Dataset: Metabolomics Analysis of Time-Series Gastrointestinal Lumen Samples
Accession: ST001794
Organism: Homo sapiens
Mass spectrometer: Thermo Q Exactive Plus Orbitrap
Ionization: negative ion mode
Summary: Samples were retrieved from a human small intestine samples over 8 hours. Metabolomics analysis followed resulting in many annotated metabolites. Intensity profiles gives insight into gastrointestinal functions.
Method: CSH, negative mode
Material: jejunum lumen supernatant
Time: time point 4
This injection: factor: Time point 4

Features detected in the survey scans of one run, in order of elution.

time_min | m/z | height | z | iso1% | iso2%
0.42 | 289.070 | 4.5e5 | - | - | -
0.42 | 373.031 | 4.2e5 | - | - | -
0.42 | 245.064 | 3.1e5 | - | - | -
0.42 | 173.007 | 1.8e5 | - | - | -
0.42 | 233.029 | 1.5e5 | - | - | -
0.42 | 138.986 | 1.4e5 | - | - | -
0.43 | 142.977 | 3.4e5 | - | - | -
0.43 | 225.058 | 2.9e5 | - | - | -
0.43 | 287.055 | 2.5e5 | - | - | -
0.43 | 156.989 | 1.7e5 | - | - | -
0.43 | 469.112 | 1.5e5 | - | - | -
0.44 | 176.948 | 5.7e5 | - | - | -
0.44 | 397.075 | 1.6e5 | - | - | -
0.44 | 215.081 | 1.1e5 | - | - | -
0.44 | 126.999 | 5.3e5 | - | - | -
0.44 | 175.023 | 4.4e5 | - | - | -
0.44 | 329.232 | 2.2e5 | - | - | -
0.44 | 212.099 | 2.0e5 | - | - | -
0.44 | 223.018 | 1.8e5 | - | - | -
0.45 | 628.367 | 5.4e5 | - | - | -
0.45 | 486.278 | 3.4e5 | - | - | -
0.45 | 212.055 | 3.4e5 | - | - | -
0.45 | 470.286 | 3.2e5 | - | - | -
0.45 | 119.023 | 6.4e4 | - | - | -
0.46 | 146.023 | 4.5e5 | - | - | -
0.46 | 124.574 | 4.4e5 | - | - | -
0.46 | 612.310 | 3.5e5 | - | - | -
0.46 | 139.005 | 3.4e5 | - | - | -
0.46 | 377.271 | 2.8e5 | - | - | -
0.46 | 124.822 | 2.7e5 | - | - | -
0.46 | 135.043 | 1.1e5 | - | - | -
0.47 | 509.309 | 5.0e5 | - | - | -
0.47 | 144.044 | 2.3e5 | - | - | -
0.47 | 121.028 | 1.5e5 | - | - | -
0.47 | 557.311 | 8.1e4 | - | - | -
0.47 | 315.135 | 4.4e5 | - | - | -
0.47 | 293.174 | 4.1e5 | - | - | -
0.48 | 217.028 | 5.4e5 | - | - | -
0.48 | 138.018 | 2.8e5 | - | - | -
0.49 | 165.039 | 1.7e5 | - | - | -
0.49 | 135.028 | 1.3e5 | - | - | -
0.49 | 216.035 | 1.2e5 | - | - | -
0.49 | 289.070 | 9.8e4 | - | - | -
0.50 | 513.287 | 1.2e5 | - | - | -
0.50 | 480.277 | 1.2e5 | - | - | -
0.50 | 191.054 | 8.9e4 | - | - | -
0.50 | 215.081 | 6.9e4 | - | - | -
0.50 | 311.055 | 1.0e5 | - | - | -
0.50 | 418.911 | 7.9e4 | - | - | -
0.51 | 551.302 | 4.7e5 | 1 | 34 | -
0.51 | 114.934 | 4.0e5 | - | - | -
0.51 | 211.225 | 1.9e5 | - | - | -
0.51 | 156.996 | 1.4e5 | - | - | -
0.51 | 212.109 | 8.9e4 | - | - | -
0.51 | 147.945 | 8.1e4 | - | - | -
0.52 | 311.221 | 3.6e5 | - | - | -
0.52 | 135.034 | 2.1e5 | - | - | -
0.52 | 137.026 | 1.5e5 | - | - | -
0.53 | 538.318 | 3.1e5 | 1 | 37 | -
0.53 | 178.943 | 1.6e5 | - | - | -
0.53 | 197.047 | 9.8e4 | - | - | -
0.53 | 143.106 | 2.2e5 | - | - | -
0.53 | 175.951 | 9.6e4 | - | - | -
0.54 | 540.334 | 5.7e5 | 1 | 48 | -
0.54 | 213.133 | 1.4e5 | - | - | -
0.55 | 494.292 | 2.7e5 | - | - | -
0.55 | 375.240 | 2.1e5 | - | - | -
0.55 | 283.263 | 1.1e5 | - | - | -
0.56 | 335.221 | 1.5e5 | - | - | -
0.56 | 249.148 | 1.1e5 | - | - | -
0.56 | 220.018 | 1.1e5 | - | - | -
0.56 | 199.169 | 1.0e5 | - | - | -
0.56 | 234.919 | 3.4e5 | - | - | -
0.56 | 141.018 | 8.6e4 | - | - | -
0.57 | 313.237 | 3.3e5 | - | - | -
0.57 | 541.318 | 1.2e5 | - | - | -
0.57 | 312.897 | 9.0e4 | - | - | -
0.58 | 535.307 | 5.6e5 | 1 | 36 | -
0.58 | 292.944 | 2.0e5 | - | - | -
0.58 | 169.122 | 9.7e4 | - | - | -
0.59 | 211.223 | 1.2e5 | - | - | -
0.59 | 164.045 | 8.3e4 | - | - | -
0.61 | 215.081 | 8.1e4 | - | - | -
0.62 | 223.027 | 2.8e5 | - | - | -
0.62 | 202.986 | 1.7e5 | - | - | -
0.63 | 137.026 | 2.0e5 | - | - | -
0.63 | 214.065 | 1.6e5 | - | - | -
0.63 | 124.967 | 2.9e5 | - | - | -
0.63 | 194.904 | 1.8e5 | - | - | -
0.63 | 209.933 | 1.7e5 | - | - | -
0.64 | 293.211 | 2.5e5 | - | - | -
0.64 | 215.081 | 8.3e4 | - | - | -
0.65 | 143.976 | 9.3e4 | - | - | -
0.65 | 142.039 | 8.7e4 | - | - | -
0.66 | 212.926 | 2.8e5 | - | - | -
0.66 | 211.227 | 2.0e5 | - | - | -
0.66 | 414.885 | 1.3e5 | - | - | -
0.66 | 213.019 | 1.2e5 | - | - | -
0.66 | 291.195 | 1.1e5 | - | - | -
0.66 | 313.180 | 2.8e5 | - | - | -
0.67 | 171.137 | 3.1e5 | - | - | -
0.68 | 370.867 | 8.5e4 | - | - | -
0.68 | 141.018 | 6.9e4 | - | - | -
0.68 | 395.242 | 3.5e5 | - | - | -
0.68 | 551.302 | 3.1e5 | - | - | -
0.68 | 374.893 | 2.1e5 | - | - | -
0.68 | 481.297 | 1.8e5 | - | - | -
0.68 | 212.045 | 8.4e4 | - | - | -
0.69 | 431.218 | 4.1e5 | - | - | -
0.69 | 144.973 | 2.7e5 | - | - | -
0.69 | 135.034 | 1.8e5 | - | - | -
0.69 | 212.102 | 1.2e5 | - | - | -
0.69 | 238.910 | 1.1e5 | - | - | -
0.69 | 290.903 | 9.6e4 | - | - | -
0.69 | 260.915 | 9.4e4 | - | - | -
0.69 | 116.024 | 7.2e4 | - | - | -
0.70 | 213.136 | 9.7e4 | - | - | -
0.70 | 146.023 | 8.5e4 | - | - | -
0.70 | 222.951 | 8.2e4 | - | - | -
0.71 | 474.851 | 1.0e5 | - | - | -
0.71 | 215.080 | 7.2e4 | - | - | -
0.72 | 212.134 | 3.8e5 | - | - | -
0.72 | 212.051 | 2.4e5 | - | - | -
0.72 | 535.307 | 2.3e5 | - | - | -
0.73 | 485.132 | 2.4e5 | - | - | -
0.73 | 116.927 | 2.4e5 | - | - | -
0.73 | 235.952 | 8.2e4 | - | - | -
0.74 | 135.034 | 1.8e5 | - | - | -
0.74 | 393.170 | 1.3e5 | - | - | -
0.74 | 226.090 | 7.5e4 | - | - | -
0.75 | 125.898 | 1.0e5 | - | - | -
0.75 | 536.311 | 7.9e4 | - | - | -
0.76 | 229.180 | 2.1e5 | - | - | -
0.76 | 140.981 | 1.2e5 | - | - | -
0.76 | 157.014 | 7.8e4 | - | - | -
0.77 | 269.211 | 2.3e5 | - | - | -
0.77 | 135.034 | 1.9e5 | - | - | -
0.77 | 185.153 | 1.0e5 | - | - | -
0.77 | 236.869 | 8.5e4 | - | - | -
0.78 | 137.026 | 2.3e5 | - | - | -
0.78 | 139.038 | 1.5e5 | - | - | -
0.78 | 358.945 | 9.7e4 | - | - | -
0.78 | 211.930 | 8.7e4 | - | - | -
0.79 | 396.929 | 1.6e5 | - | - | -
0.79 | 434.859 | 1.0e5 | - | - | -
0.80 | 136.935 | 7.3e4 | - | - | -
0.81 | 114.934 | 2.2e5 | - | - | -
0.81 | 116.971 | 1.9e5 | - | - | -
0.81 | 123.970 | 1.0e5 | - | - | -
0.82 | 246.980 | 1.3e5 | - | - | -
0.82 | 133.012 | 9.3e4 | - | - | -
0.82 | 242.872 | 8.6e4 | - | - | -
0.83 | 212.051 | 1.9e5 | - | - | -
0.83 | 421.225 | 9.0e4 | - | - | -
0.84 | 137.026 | 2.4e5 | - | - | -
0.84 | 434.930 | 8.9e4 | - | - | -
0.84 | 600.329 | 2.2e5 | - | - | -
0.84 | 238.869 | 1.2e5 | - | - | -
0.85 | 299.005 | 1.1e5 | - | - | -
0.85 | 215.081 | 7.7e4 | - | - | -
0.86 | 313.077 | 1.6e5 | - | - | -
0.86 | 323.188 | 2.4e5 | - | - | -
0.86 | 157.085 | 8.9e4 | - | - | -
0.87 | 397.225 | 1.1e5 | - | - | -
0.87 | 271.227 | 9.7e4 | - | - | -
0.87 | 256.956 | 8.9e4 | - | - | -
0.87 | 332.269 | 7.1e4 | - | - | -
0.87 | 116.971 | 2.1e5 | - | - | -
0.87 | 276.942 | 9.5e4 | - | - | -
0.87 | 242.984 | 9.1e4 | - | - | -
0.88 | 364.887 | 8.8e4 | - | - | -
0.88 | 499.147 | 7.7e4 | - | - | -
0.90 | 577.332 | 1.5e5 | - | - | -
0.90 | 571.286 | 5.4e5 | 1 | 34 | -
0.90 | 144.973 | 2.4e5 | - | - | -
0.90 | 201.948 | 2.0e5 | - | - | -
0.90 | 141.981 | 1.6e5 | - | - | -
0.91 | 137.026 | 2.3e5 | - | - | -
0.91 | 576.328 | 5.3e5 | - | - | -
0.91 | 288.907 | 3.2e5 | - | - | -
0.91 | 203.944 | 1.0e5 | - | - | -
0.91 | 226.089 | 9.6e4 | - | - | -
0.92 | 368.245 | 1.8e5 | - | - | -
0.92 | 213.019 | 1.3e5 | - | - | -
0.92 | 512.297 | 1.2e5 | - | - | -
0.93 | 211.226 | 2.3e5 | - | - | -
0.93 | 474.260 | 9.6e4 | - | - | -
0.93 | 135.034 | 2.1e5 | - | - | -
0.94 | 287.910 | 1.2e5 | - | - | -
0.95 | 292.890 | 2.7e5 | - | - | -
0.95 | 201.024 | 1.0e5 | - | - | -
0.96 | 212.048 | 1.8e5 | - | - | -
0.96 | 212.102 | 1.5e5 | - | - | -
0.96 | 307.193 | 8.7e4 | - | - | -
0.97 | 199.169 | 5.6e5 | - | - | -
0.97 | 314.926 | 3.4e5 | - | - | -
0.97 | 367.214 | 3.3e5 | 1 | 16 | -
0.97 | 118.028 | 9.9e4 | - | - | -
0.97 | 236.970 | 7.7e4 | - | - | -
0.98 | 336.908 | 1.2e5 | - | - | -
